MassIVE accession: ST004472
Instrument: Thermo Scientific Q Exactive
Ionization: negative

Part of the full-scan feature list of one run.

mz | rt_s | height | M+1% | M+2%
270.942 | 794 | 4.9e4 | - | -
162.960 | 794 | 4.6e4 | - | -
328.984 | 794 | 4.2e4 | - | -
154.947 | 796 | 2.3e5 | - | -
181.009 | 796 | 1.8e5 | - | -
204.970 | 796 | 1.5e5 | - | -
256.996 | 796 | 1.4e5 | - | -
283.029 | 796 | 9.9e4 | - | -
232.979 | 796 | 8.8e4 | - | -
381.009 | 796 | 8.0e4 | - | -
338.999 | 796 | 5.8e4 | - | -
322.967 | 796 | 5.7e4 | - | -
263.012 | 796 | 5.3e4 | - | -
132.982 | 797 | 1.7e5 | - | -
140.963 | 797 | 9.7e4 | - | -
90.971 | 797 | 8.3e4 | - | -
127.001 | 797 | 4.3e4 | - | -
314.946 | 799 | 4.1e4 | - | -
218.006 | 800 | 1.7e5 | - | -
202.026 | 800 | 1.5e5 | - | -
234.976 | 800 | 1.1e5 | - | -
186.052 | 800 | 4.7e4 | - | -
145.050 | 801 | 2.6e5 | 6 | -
111.020 | 801 | 1.0e5 | - | -
358.043 | 801 | 5.9e4 | - | -
298.022 | 801 | 5.2e4 | - | -
236.971 | 801 | 4.3e4 | - | -
342.066 | 801 | 3.9e4 | - | -
222.036 | 803 | 1.2e5 | - | -
282.057 | 803 | 1.1e5 | - | -
178.006 | 803 | 6.8e4 | - | -
417.080 | 803 | 5.7e4 | - | -
303.055 | 803 | 5.6e4 | - | -
112.999 | 803 | 4.6e4 | - | -
252.978 | 803 | 4.5e4 | - | -
363.076 | 803 | 4.2e4 | - | -
118.091 | 804 | 3.2e5 | - | -
77.015 | 804 | 2.7e5 | - | -
176.009 | 804 | 1.9e5 | - | -
88.040 | 804 | 1.5e5 | - | -
281.073 | 804 | 1.5e5 | - | -
341.094 | 804 | 1.3e5 | - | -
145.062 | 804 | 7.8e4 | - | -
174.008 | 804 | 7.5e4 | - | -
116.035 | 804 | 6.1e4 | - | -
422.113 | 804 | 5.8e4 | - | -
287.104 | 804 | 4.3e4 | - | -
201.071 | 806 | 1.8e5 | - | -
276.040 | 806 | 1.6e5 | - | -
302.119 | 806 | 5.6e4 | - | -
144.066 | 806 | 4.8e4 | - | -
188.056 | 806 | 4.1e4 | - | -
127.897 | 807 | 3.0e5 | - | -
400.131 | 807 | 1.8e5 | - | -
237.109 | 807 | 1.2e5 | - | -
275.056 | 807 | 1.1e5 | - | -
398.124 | 807 | 1.1e5 | - | -
260.062 | 807 | 1.0e5 | - | -
317.130 | 807 | 8.5e4 | - | -
394.114 | 807 | 7.4e4 | - | -
476.117 | 807 | 6.5e4 | - | -
200.041 | 807 | 6.1e4 | - | -
275.065 | 807 | 6.0e4 | - | -
293.029 | 807 | 6.0e4 | - | -
210.932 | 807 | 5.7e4 | - | -
233.992 | 807 | 5.1e4 | - | -
482.134 | 807 | 4.9e4 | - | -
148.906 | 807 | 4.7e4 | - | -
335.062 | 807 | 4.0e4 | - | -
303.131 | 809 | 1.8e5 | - | -
147.946 | 809 | 1.8e5 | - | -
294.013 | 809 | 1.5e5 | - | -
376.110 | 809 | 1.2e5 | - | -
171.066 | 809 | 9.1e4 | - | -
335.077 | 809 | 8.7e4 | - | -
140.964 | 809 | 7.8e4 | - | -
141.071 | 809 | 7.2e4 | - | -
256.086 | 809 | 6.3e4 | - | -
201.057 | 809 | 6.0e4 | - | -
103.957 | 809 | 5.0e4 | - | -
425.123 | 809 | 4.2e4 | - | -
541.171 | 809 | 4.1e4 | - | -
305.079 | 810 | 3.7e5 | 10 | -
249.016 | 810 | 2.4e5 | - | -
385.131 | 810 | 2.0e5 | - | -
350.122 | 810 | 1.9e5 | - | -
285.121 | 810 | 1.8e5 | - | -
162.068 | 810 | 1.8e5 | - | -
293.016 | 810 | 1.3e5 | 21 | -
216.019 | 810 | 1.2e5 | - | -
158.043 | 810 | 1.2e5 | - | -
217.836 | 810 | 9.3e4 | - | -
316.052 | 810 | 8.1e4 | - | -
212.835 | 810 | 8.0e4 | - | -
441.193 | 810 | 7.7e4 | - | -
427.164 | 810 | 7.5e4 | - | -
349.119 | 810 | 6.9e4 | - | -
446.119 | 810 | 6.7e4 | - | -
204.032 | 810 | 6.1e4 | - | -
283.097 | 810 | 5.2e4 | - | -
